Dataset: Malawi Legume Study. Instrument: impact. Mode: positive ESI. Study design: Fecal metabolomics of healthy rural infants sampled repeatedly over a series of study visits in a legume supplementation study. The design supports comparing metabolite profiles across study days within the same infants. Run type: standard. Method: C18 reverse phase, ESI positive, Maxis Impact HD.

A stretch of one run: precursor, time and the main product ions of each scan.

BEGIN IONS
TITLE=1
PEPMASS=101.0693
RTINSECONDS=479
101.0713 100
89.0032 7
83.0875 4
END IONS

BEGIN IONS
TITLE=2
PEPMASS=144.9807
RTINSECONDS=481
121.9666 100
104.0469 23
144.9818 15
131.9601 5
122.9640 3
90.9342 3
116.9741 3
117.9587 3
85.0389 3
END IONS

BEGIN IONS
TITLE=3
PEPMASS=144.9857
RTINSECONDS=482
121.9667 100
104.0460 17
144.9839 17
85.0406 13
131.9457 4
104.0242 4
122.9780 4
86.0461 4
87.0226 4
103.9551 3
119.9729 3
123.9671 2
END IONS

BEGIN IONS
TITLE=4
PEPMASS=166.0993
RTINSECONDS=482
166.0994 100
124.0871 86
84.0443 6
125.1568 4
125.0864 4
142.9745 4
107.0623 4
148.0859 4
85.0397 3
150.0724 3
149.0882 3
108.0559 3
108.0430 2
END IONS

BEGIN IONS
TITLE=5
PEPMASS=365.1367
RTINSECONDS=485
365.1401 100
184.8932 5
209.0609 4
204.8943 3
90.9756 3
185.8925 3
159.9656 2
209.0798 2
307.2601 2
363.1889 2
363.2561 2
255.9326 2
158.9650 2
159.0279 2
END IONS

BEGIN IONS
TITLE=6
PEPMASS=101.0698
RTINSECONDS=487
101.0709 100
83.0862 4
END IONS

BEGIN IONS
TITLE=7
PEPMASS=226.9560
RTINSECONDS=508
90.9780 100
158.9687 32
182.9095 13
185.8682 10
147.0827 8
171.0245 7
117.9470 7
116.9762 6
132.8897 5
157.9718 5
END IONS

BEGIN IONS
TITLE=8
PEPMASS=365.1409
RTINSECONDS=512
365.1414 100
158.9652 12
226.9586 9
252.8816 4
175.1164 4
363.2231 4
80.9470 3
301.1447 3
97.0656 3
243.1012 3
105.8802 3
194.0858 3
82.9440 3
232.9406 2
END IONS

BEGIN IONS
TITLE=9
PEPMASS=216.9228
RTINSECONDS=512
90.9780 100
80.9501 71
88.0767 44
158.9649 35
119.0902 34
148.9412 34
163.1031 34
215.1067 30
105.0306 29
177.1171 29
151.9450 27
161.1360 26
199.0943 26
216.9241 26
END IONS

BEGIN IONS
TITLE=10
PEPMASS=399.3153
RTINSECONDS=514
399.3138 100
284.8164 21
397.1869 13
80.9523 12
309.2526 11
276.2979 11
185.8951 10
251.1243 10
213.9899 10
265.9136 10
397.3404 10
184.8946 9
387.0205 9
324.1433 9
END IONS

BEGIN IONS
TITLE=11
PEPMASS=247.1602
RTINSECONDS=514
124.0880 100
163.1062 11
148.0897 9
125.0933 6
107.9693 5
181.9738 5
117.9858 4
211.1228 4
190.0225 4
206.1337 4
230.1422 3
189.1036 3
222.9930 3
121.0594 3
END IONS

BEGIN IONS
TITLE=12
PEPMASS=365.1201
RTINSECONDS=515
226.9556 100
179.0703 38
158.9692 28
176.0827 27
184.8918 24
137.0561 22
240.1275 21
149.0310 20
337.1435 20
322.0447 17
363.1664 17
254.1008 16
221.1055 15
251.1814 15
END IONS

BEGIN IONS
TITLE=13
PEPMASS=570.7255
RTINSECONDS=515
570.7260 100
482.7686 10
244.1750 9
562.5911 8
215.1478 7
566.0473 7
107.0862 7
481.3757 7
140.0618 7
322.2054 7
424.7382 7
513.4452 7
567.3722 6
568.5616 6
END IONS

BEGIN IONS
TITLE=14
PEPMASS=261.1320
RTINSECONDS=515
261.1336 100
259.1134 13
140.8764 8
246.1612 6
150.1160 5
175.0981 5
192.1511 5
END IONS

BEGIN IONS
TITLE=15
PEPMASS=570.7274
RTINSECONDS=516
570.7240 100
117.0929 15
293.2177 10
81.0302 10
267.1814 9
186.1279 9
175.1364 9
255.0683 9
568.5828 9
291.2187 8
567.3027 8
184.8909 8
87.0457 7
233.1735 7
END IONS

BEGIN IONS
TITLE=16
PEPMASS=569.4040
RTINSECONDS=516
175.1350 100
80.9472 56
224.0482 45
184.8892 43
226.9492 41
123.0459 40
158.9608 39
90.9757 38
267.8557 38
298.9963 36
563.3819 36
157.1295 33
467.8124 33
325.2216 32
END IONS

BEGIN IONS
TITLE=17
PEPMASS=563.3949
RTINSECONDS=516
561.3314 100
561.3836 28
299.3102 20
226.9486 19
215.1474 18
233.1776 18
487.8348 15
267.0584 14
283.2961 12
561.2914 11
216.0660 11
248.1691 11
464.7475 11
560.3839 11
END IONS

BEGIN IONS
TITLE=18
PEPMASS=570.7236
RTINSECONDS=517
570.7225 100
233.1782 7
81.0307 7
336.9340 5
228.8244 4
177.0759 4
371.2468 4
389.2468 4
129.0934 4
284.8066 4
295.8973 4
215.1463 4
568.4057 4
303.8245 4
END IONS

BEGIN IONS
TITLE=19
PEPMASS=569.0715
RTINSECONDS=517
310.3094 100
226.9544 94
186.1271 90
215.1460 81
117.0918 74
282.2776 73
90.9806 60
99.0429 58
563.3982 55
184.8906 54
99.0766 52
258.7309 52
242.8560 49
248.1812 44
END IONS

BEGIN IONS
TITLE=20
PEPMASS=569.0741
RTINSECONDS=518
117.0905 100
310.3145 53
186.1264 49
565.5746 43
566.5618 37
564.0828 30
244.1652 29
282.2941 28
157.1178 26
175.1367 26
81.0334 25
284.8218 24
270.8949 24
496.8623 24
END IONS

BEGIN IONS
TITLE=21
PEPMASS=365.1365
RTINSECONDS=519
365.1381 100
252.8784 14
363.1728 11
90.9792 8
87.9806 7
226.9610 6
305.1737 6
228.0815 5
82.9484 5
220.0257 5
87.0478 4
151.0148 4
190.0213 4
281.1598 4
END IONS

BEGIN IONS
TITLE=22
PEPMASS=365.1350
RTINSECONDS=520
365.1405 100
226.9536 21
363.1735 6
179.1019 6
184.8880 6
90.9764 5
216.8891 4
182.0654 3
243.0856 3
284.8347 3
297.1333 3
303.6747 3
320.8329 3
347.2255 3
END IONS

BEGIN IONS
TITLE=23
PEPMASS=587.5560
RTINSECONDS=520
587.5574 100
352.9013 11
585.4342 11
188.0621 9
558.0156 9
585.3616 9
354.8026 7
584.7278 7
446.7789 7
189.1388 7
316.8570 7
338.7905 7
585.9120 7
333.9546 6
END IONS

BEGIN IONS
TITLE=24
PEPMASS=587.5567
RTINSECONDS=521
587.5548 100
558.0278 10
263.9711 9
585.5417 9
308.9222 7
265.1452 7
414.7846 7
584.6168 6
309.3405 6
287.9634 6
300.8291 6
317.8828 6
263.7372 6
320.3098 6
END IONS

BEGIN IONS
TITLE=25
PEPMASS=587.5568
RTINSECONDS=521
587.5570 100
195.9734 10
184.8910 8
87.0433 6
558.0049 5
226.9498 5
475.9516 5
584.6058 5
80.9474 5
264.1868 5
337.0612 4
101.0730 4
251.0882 4
317.8888 4
END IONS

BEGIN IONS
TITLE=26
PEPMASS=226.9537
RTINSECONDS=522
90.9784 100
158.9657 19
91.9810 11
128.0751 9
132.9539 8
90.9557 8
109.9995 8
179.9833 7
140.9996 6
127.9733 6
116.0515 5
91.1232 5
134.9638 5
END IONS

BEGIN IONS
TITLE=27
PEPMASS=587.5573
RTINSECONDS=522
587.5544 100
184.8941 6
368.9513 6
352.8138 5
226.9487 5
175.1363 4
494.9002 3
115.0769 3
203.0650 3
352.9012 3
585.9821 3
195.9723 3
337.1089 3
346.8035 3
END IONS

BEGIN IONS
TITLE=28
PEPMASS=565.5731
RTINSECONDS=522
310.3101 100
282.2798 88
565.5728 48
226.9508 44
311.3240 37
299.3103 27
563.3826 27
327.3419 24
562.3389 23
284.3019 15
281.3027 14
309.3292 10
215.1725 9
242.8546 9
END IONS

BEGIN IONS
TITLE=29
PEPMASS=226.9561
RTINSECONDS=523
90.9780 100
158.9678 43
159.9706 16
136.0889 12
161.9726 12
181.9810 9
110.0965 8
114.0713 8
118.9672 7
158.9358 7
169.1228 7
108.9839 6
171.0913 6
200.9773 6
END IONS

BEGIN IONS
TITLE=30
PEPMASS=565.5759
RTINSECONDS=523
565.5695 100
310.3140 53
282.2845 48
563.3743 19
327.3412 13
299.3167 13
562.3394 9
311.3135 9
352.8043 6
226.9577 6
186.1319 6
283.2930 5
337.1125 5
90.9766 4
END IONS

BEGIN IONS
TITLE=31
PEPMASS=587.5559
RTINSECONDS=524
587.5573 100
117.0911 4
186.1253 3
247.8299 3
494.9068 3
496.9028 3
489.3522 3
302.2140 3
285.8579 2
175.1382 2
296.0672 2
585.4463 2
162.9075 2
190.0244 2
END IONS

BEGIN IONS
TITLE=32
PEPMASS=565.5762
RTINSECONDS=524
310.3130 100
565.5743 69
282.2801 66
299.3083 31
283.2863 22
309.3368 14
158.9673 11
281.3027 11
311.3117 10
328.3608 8
327.3394 7
562.3322 7
244.1750 6
247.8374 5
END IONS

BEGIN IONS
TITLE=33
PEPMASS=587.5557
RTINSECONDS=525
587.5570 100
81.0327 3
117.0921 3
244.1751 3
215.1432 2
233.1808 2
101.1003 2
226.9531 2
494.8961 2
579.3461 2
429.2990 2
568.4629 1
184.8825 1
585.3471 1
END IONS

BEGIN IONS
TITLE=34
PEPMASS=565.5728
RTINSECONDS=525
310.3139 100
282.2823 88
565.5728 85
309.3338 17
311.3208 16
283.2865 14
327.3423 13
299.3081 12
300.3137 12
563.3852 11
226.9536 8
281.2981 8
352.8022 7
284.8161 5
END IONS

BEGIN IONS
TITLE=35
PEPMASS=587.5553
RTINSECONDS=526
587.5553 100
244.1684 4
117.0931 3
186.1300 3
263.9853 2
586.0547 2
184.8907 2
81.0317 2
175.1366 2
305.8742 2
291.2225 1
576.1461 1
584.4890 1
325.1965 1
END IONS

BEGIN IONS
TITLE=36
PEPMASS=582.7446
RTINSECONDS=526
184.8949 100
195.9721 90
175.1320 77
81.0307 66
580.3501 53
316.9196 49
263.1611 45
273.1993 45
558.0395 44
580.4054 44
261.1735 43
270.9819 42
322.1247 40
367.8062 40
END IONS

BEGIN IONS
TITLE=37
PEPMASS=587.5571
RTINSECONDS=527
587.5557 100
215.1463 6
267.1837 4
186.1225 3
175.1318 2
117.0925 2
291.2259 2
244.1657 1
273.1890 1
302.2003 1
81.0319 1
284.8204 1
255.1627 1
563.3932 1
END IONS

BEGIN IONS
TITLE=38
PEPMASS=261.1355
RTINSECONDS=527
204.1379 100
158.9686 93
120.0569 86
243.1106 86
218.1380 61
239.8834 61
END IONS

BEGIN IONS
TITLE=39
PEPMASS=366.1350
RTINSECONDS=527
169.0420 100
184.8923 78
263.9540 74
133.0849 60
158.9712 60
320.8713 54
177.0889 50
252.8664 50
342.9822 50
181.0809 46
216.9211 46
298.8373 46
164.0549 44
252.8926 42
END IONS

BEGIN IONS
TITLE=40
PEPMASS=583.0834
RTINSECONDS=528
81.0302 100
117.0932 90
215.1484 71
234.1834 62
87.0447 60
331.2131 60
186.1250 59
115.0779 57
235.9664 55
166.1114 52
117.0794 49
273.1870 45
291.2249 45
380.7531 45
END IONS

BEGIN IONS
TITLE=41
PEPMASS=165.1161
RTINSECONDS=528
124.0883 100
165.1122 20
148.0871 13
125.0771 9
107.0594 7
149.0886 4
149.0744 4
110.9980 3
107.0116 2
124.0595 2
END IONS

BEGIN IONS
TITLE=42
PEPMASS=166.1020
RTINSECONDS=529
124.0883 100
166.1001 96
148.0883 8
125.0867 7
84.0445 6
126.0807 2
85.0368 2
164.1192 2
107.0601 2
80.9503 2
122.0836 2
147.9536 2
150.0675 2
83.0600 2
END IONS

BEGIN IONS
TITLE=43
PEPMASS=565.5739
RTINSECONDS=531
565.5723 100
310.3144 83
282.2820 81
299.3078 19
309.3306 15
311.3174 15
327.3399 14
283.2862 14
281.2974 13
284.2888 5
328.3433 5
300.3146 3
563.3719 2
312.3252 2
END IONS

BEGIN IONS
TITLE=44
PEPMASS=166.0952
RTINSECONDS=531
124.0874 100
107.0609 7
148.0920 6
125.0870 6
84.0443 6
125.0595 5
149.0810 5
126.0679 4
108.0617 3
139.1343 3
135.1034 3
151.0177 2
123.0798 2
150.0716 2
END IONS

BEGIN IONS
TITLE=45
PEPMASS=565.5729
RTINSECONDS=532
565.5733 100
310.3136 75
282.2823 71
311.3182 15
327.3406 15
281.2985 13
309.3292 12
283.2868 12
299.3088 12
300.3133 4
328.3478 3
312.3206 2
284.2890 2
226.9565 2
END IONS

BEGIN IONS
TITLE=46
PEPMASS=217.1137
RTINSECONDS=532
80.9500 100
201.0973 20
90.9789 18
123.0577 16
148.9275 16
82.9416 14
115.0504 14
175.0825 12
200.1327 11
END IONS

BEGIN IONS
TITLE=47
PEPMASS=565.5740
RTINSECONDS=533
565.5742 100
310.3148 66
282.2826 65
299.3093 15
327.3425 15
311.3156 14
281.2983 14
309.3305 11
283.2865 11
300.3140 3
328.3421 3
282.2444 2
284.2879 1
226.9556 1
END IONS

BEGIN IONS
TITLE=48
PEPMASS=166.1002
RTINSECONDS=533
124.0884 100
166.0994 82
125.0898 11
148.0895 8
84.0444 4
149.0922 3
150.0695 2
82.0292 2
126.0795 1
149.0607 1
81.0413 1
94.0636 1
164.1206 1
108.0442 1
END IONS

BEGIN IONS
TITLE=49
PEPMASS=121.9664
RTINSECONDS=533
121.9688 100
107.0608 10
95.0623 8
120.0105 8
END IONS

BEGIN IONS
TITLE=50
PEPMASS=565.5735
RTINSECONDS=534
565.5748 100
310.3152 75
282.2833 73
327.3401 16
311.3178 16
281.2996 16
309.3324 14
283.2857 13
299.3089 11
300.3116 5
328.3424 4
312.3213 2
284.2931 2
563.3723 1
END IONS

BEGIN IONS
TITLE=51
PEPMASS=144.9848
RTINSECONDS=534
121.9672 100
144.9841 22
131.9639 16
122.9723 4
85.0400 4
123.9656 2
103.9563 2
118.0850 1
87.0182 1
104.0459 1
END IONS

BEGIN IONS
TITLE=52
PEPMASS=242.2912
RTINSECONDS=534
197.9816 100
160.0840 94
223.1937 75
195.9755 72
107.9639 69
158.0644 69
198.8791 69
159.0939 63
176.1063 63
184.9785 56
174.0637 50
225.1093 50
END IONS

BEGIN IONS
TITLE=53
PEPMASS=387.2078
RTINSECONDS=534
387.2042 100
184.8863 17
385.2712 17
80.9465 15
87.9787 7
234.7575 7
168.0381 7
252.8959 7
185.8981 6
385.1932 6
216.9239 6
270.8942 6
319.1433 5
245.0701 5
END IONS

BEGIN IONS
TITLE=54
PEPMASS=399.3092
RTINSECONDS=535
399.3123 100
209.0814 12
397.3077 9
97.1040 8
295.1873 6
352.7986 6
318.1338 6
190.8821 6
377.0050 6
162.9118 6
256.1257 5
357.9663 5
355.1939 5
233.0346 5
END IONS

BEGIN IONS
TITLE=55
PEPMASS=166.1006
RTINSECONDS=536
166.0997 100
124.0876 67
125.0797 11
148.0898 5
84.0453 4
107.0606 4
149.0889 2
83.0598 2
122.0667 2
149.0712 1
END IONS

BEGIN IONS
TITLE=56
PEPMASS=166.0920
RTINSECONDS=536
124.0879 100
148.0888 11
125.0859 8
84.0444 5
83.0594 5
126.0844 3
133.9770 3
148.0592 2
149.0825 2
81.0720 2
138.1090 2
80.9442 2
108.0319 2
123.0948 2
END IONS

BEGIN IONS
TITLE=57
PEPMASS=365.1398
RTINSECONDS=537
365.1412 100
90.9780 12
226.9539 7
158.9656 5
184.8895 4
363.2204 3
227.9551 3
363.1795 2
108.9879 2
346.2926 2
146.0878 2
191.0109 2
195.1051 2
224.1201 2
END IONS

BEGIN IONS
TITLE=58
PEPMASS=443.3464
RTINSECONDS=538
443.3432 100
331.9485 14
331.0728 8
90.9816 8
322.9794 7
168.0266 7
392.0911 7
440.9895 7
303.1812 7
315.0991 7
170.0374 6
264.9416 6
271.1143 6
441.3031 6
END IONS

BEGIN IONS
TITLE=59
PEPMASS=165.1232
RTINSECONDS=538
124.0888 100
148.0870 13
125.0737 5
84.0458 3
107.0638 3
124.0437 2
83.0608 2
149.0696 2
150.1126 2
108.0084 2
147.0902 2
END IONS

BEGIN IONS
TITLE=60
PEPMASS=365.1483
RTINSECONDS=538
90.9750 100
158.9676 64
226.9492 61
195.9688 46
105.0348 45
237.1045 34
244.1010 30
288.1011 30
123.0823 26
203.0747 26
278.9913 26
295.1159 25
363.2558 24
244.1505 22
END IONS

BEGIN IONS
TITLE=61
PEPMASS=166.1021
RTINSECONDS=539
166.1007 100
124.0883 92
148.0892 9
125.0903 8
125.0723 6
83.0609 3
107.0517 2
119.8503 2
124.0568 2
95.0634 2
127.0545 2
81.0408 2
122.0830 1
149.0862 1
END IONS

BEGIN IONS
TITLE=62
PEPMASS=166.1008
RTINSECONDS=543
166.0993 100
124.0884 87
125.0909 8
107.0628 7
151.0155 5
84.0452 5
80.9489 4
148.0858 3
83.0647 3
85.0373 3
133.0946 2
137.1094 2
149.0915 2
125.9464 1
END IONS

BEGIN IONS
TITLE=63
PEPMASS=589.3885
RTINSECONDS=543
587.5555 100
589.3900 4
587.4510 3
195.9718 2
352.8997 2
587.3871 1
87.0439 1
226.9421 1
587.0572 1
337.1086 1
101.0891 1
586.8177 1
END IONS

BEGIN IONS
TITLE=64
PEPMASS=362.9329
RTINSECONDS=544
226.9515 100
90.9764 47
361.1469 29
347.1290 18
126.0279 18
184.8955 17
276.1102 15
191.0165 14
97.0682 12
158.9679 12
272.1227 12
158.9131 11
361.1988 11
158.9279 10
END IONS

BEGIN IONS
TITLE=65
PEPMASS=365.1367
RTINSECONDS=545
365.1394 100
226.9543 12
158.9666 10
90.9776 7
95.0858 3
363.1815 3
184.8900 2
295.9023 2
240.0103 2
230.9870 2
200.0012 2
276.1582 2
82.9368 2
226.9002 2
END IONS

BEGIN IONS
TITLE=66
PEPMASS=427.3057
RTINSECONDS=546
427.3087 100
90.9777 29
425.2174 9
226.9549 8
131.0373 8
411.3363 7
169.0333 7
233.0314 7
216.9223 7
280.1458 6
104.9645 6
200.0080 6
312.0583 6
107.9660 5
END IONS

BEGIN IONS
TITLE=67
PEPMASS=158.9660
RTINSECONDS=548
90.9776 100
146.0872 7
116.0830 5
END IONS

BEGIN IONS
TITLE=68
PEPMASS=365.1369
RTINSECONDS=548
365.1400 100
90.9753 9
226.9504 7
158.9663 7
184.8872 5
152.1064 3
243.1008 3
207.0993 3
123.0435 2
237.1062 2
307.1166 2
250.2978 2
265.1790 2
284.1400 2
END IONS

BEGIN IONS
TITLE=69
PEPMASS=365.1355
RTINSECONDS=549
365.1402 100
226.9509 16
158.9658 13
252.8791 7
90.9762 7
253.9508 4
330.0651 4
237.1198 4
349.2055 4
184.8887 3
363.2469 3
265.1023 3
168.0393 3
320.8819 3
END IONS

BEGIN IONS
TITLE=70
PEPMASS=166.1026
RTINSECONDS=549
166.0994 100
124.0874 77
125.0882 10
125.0745 8
84.0462 5
148.0904 4
149.0693 4
107.0615 4
126.0834 3
107.9677 3
99.0580 2
83.0564 2
82.0674 2
85.0343 2
END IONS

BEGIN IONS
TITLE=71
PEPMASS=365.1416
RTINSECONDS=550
365.1396 100
226.9518 18
90.9773 9
158.9684 7
252.8754 6
184.8916 5
182.8987 5
322.9764 4
159.9635 3
363.2387 3
158.9440 3
320.8757 3
181.0841 3
123.0993 3
END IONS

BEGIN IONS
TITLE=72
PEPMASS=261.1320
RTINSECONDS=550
261.1337 100
126.0308 15
203.1209 9
221.2094 8
202.1403 7
163.0980 7
244.1153 7
220.8658 6
158.9701 6
164.0867 6
92.9821 5
80.9501 5
144.0444 5
201.1124 5
END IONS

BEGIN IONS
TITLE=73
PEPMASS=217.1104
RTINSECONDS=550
80.9483 100
90.9770 70
90.9466 16
118.0615 15
201.1069 15
199.0975 14
179.0879 13
135.0662 12
172.0949 12
191.1584 12
160.0891 11
191.1153 11
148.0083 10
161.0866 9
END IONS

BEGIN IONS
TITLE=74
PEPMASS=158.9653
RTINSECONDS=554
90.9760 100
116.0461 4
108.9873 4
85.0408 4
END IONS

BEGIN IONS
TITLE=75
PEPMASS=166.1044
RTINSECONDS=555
124.0883 100
148.0842 11
125.0817 9
82.0299 3
149.0886 3
125.1115 3
147.0919 2
115.9650 2
83.0601 2
85.0376 2
136.1008 2
151.0074 2
117.0682 2
107.0633 2
END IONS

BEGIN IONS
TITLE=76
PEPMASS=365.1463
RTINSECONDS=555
226.9544 100
158.9648 80
80.9482 41
163.0019 38
90.9811 35
363.1394 29
363.2214 28
193.0886 23
266.8100 23
91.9850 22
168.0528 21
291.0538 20
295.1271 19
211.1269 19
END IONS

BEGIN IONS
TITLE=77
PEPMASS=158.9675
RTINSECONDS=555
90.9774 100
86.0607 6
117.0452 4
END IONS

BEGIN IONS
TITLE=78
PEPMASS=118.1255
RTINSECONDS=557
118.1230 100
94.9420 5
END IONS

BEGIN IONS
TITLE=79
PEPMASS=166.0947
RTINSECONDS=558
124.0883 100
125.0851 12
148.0861 9
107.0631 5
81.0430 4
84.0465 4
105.8496 3
123.0925 3
83.0617 3
82.9453 3
137.0963 2
107.0116 2
82.0449 2
122.0707 2
END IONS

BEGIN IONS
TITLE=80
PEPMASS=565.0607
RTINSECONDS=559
282.2823 100
310.3134 91
565.0532 46
299.3133 31
563.3847 29
226.9537 26
327.3463 24
563.3423 22
562.3305 21
309.3287 15
430.9221 14
281.2962 13
188.2205 13
283.2930 13
END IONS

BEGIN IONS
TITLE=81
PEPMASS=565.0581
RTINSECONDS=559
565.0626 100
282.2832 91
226.9568 71
310.3156 65
563.3918 54
311.3203 34
299.3108 32
158.9666 31
562.3351 27
90.9780 25
337.1018 21
177.1248 21
281.2964 19
338.1122 18
END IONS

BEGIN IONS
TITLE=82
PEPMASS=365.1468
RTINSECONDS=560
365.1424 100
158.9657 18
252.8786 8
363.1788 8
90.9790 5
206.9856 5
105.0083 5
184.8910 5
169.0493 4
163.0020 4
226.9573 4
293.1403 4
306.3307 4
314.2030 3
END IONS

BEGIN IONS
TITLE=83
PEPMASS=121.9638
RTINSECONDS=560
121.9673 100
120.0038 12
95.0604 10
END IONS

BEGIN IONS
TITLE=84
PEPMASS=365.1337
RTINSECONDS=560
90.9759 100
158.9658 65
226.9550 49
202.8965 22
363.3082 22
159.9516 17
252.8770 17
237.1076 16
295.1214 16
320.8633 16
298.9911 15
321.9295 15
236.2796 14
159.1981 12
END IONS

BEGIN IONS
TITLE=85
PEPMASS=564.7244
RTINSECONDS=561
310.3120 100
282.2827 87
564.7204 34
561.3342 33
562.3389 27
311.3200 24
158.9637 21
299.2997 20
561.3810 18
264.1870 16
283.2925 15
327.3415 15
561.5273 13
309.3324 12
END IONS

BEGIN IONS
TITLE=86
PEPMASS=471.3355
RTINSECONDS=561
471.3298 100
337.1162 16
233.0236 14
337.0917 12
104.0159 11
200.9547 11
336.9120 11
184.8887 10
191.0208 9
295.9012 9
469.2469 9
324.8105 8
469.3363 8
234.0235 7
END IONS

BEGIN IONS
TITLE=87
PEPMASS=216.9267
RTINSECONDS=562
80.9486 100
82.9466 21
203.1632 21
215.1205 21
174.0942 20
161.0995 20
148.0820 19
123.0820 16
104.0089 15
90.9770 15
175.0976 15
173.9886 14
144.0856 12
177.1188 12
END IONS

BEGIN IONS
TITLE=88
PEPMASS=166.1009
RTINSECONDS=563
166.0993 100
124.0889 60
148.0871 7
125.0857 7
123.0914 3
151.0065 2
107.0582 2
149.0935 2
149.0287 1
81.0402 1
83.0637 1
149.0694 1
109.0786 1
85.0502 1
END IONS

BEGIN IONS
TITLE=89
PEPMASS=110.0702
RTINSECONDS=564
110.0724 100
82.0672 10
88.0028 5
END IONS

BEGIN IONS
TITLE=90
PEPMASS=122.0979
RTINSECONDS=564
122.0948 100
106.0705 13
107.0583 10
118.9455 7
END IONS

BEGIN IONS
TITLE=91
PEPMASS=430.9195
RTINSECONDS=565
226.9537 100
429.2902 47
428.3073 36
90.9733 17
158.9638 16
428.2090 10
146.9190 10
190.0203 9
216.9245 9
233.0280 9
209.0644 9
315.9639 8
320.0532 8
213.9664 8
END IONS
